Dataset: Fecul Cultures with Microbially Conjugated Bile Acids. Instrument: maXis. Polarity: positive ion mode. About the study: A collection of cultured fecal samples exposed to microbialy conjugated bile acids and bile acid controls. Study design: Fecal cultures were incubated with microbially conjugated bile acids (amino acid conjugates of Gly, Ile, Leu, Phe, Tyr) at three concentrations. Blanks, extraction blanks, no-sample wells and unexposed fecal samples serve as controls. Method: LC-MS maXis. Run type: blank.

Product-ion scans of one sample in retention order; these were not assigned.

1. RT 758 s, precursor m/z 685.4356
- medium: 123.0388,195.0999,251.1277,253.1038,311.1407,323.1466,367.1715,403.2062
- large: 181.0847,685.4387

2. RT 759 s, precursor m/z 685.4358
- medium: 123.0388,181.0833,197.0765,207.0971,237.1074,313.1553,321.1608,329.1501,609.3917
- large: 685.4411

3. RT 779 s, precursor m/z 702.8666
- small: 90.9731,227.9473,235.1743,430.9088
- medium: 158.9624,184.0712,294.9390,362.9261,563.4974
- large: 226.9497

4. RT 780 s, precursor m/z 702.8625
- small: 81.0686,121.1093,191.0647,196.0721,285.1004
- medium: 158.9623,294.9428,362.9250,430.9093
- large: 226.9503

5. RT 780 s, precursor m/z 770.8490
- medium: 84.0847,158.9621,164.0047,200.9510,294.9430,309.1387,498.9068
- large: 226.9494,362.9242,430.9111
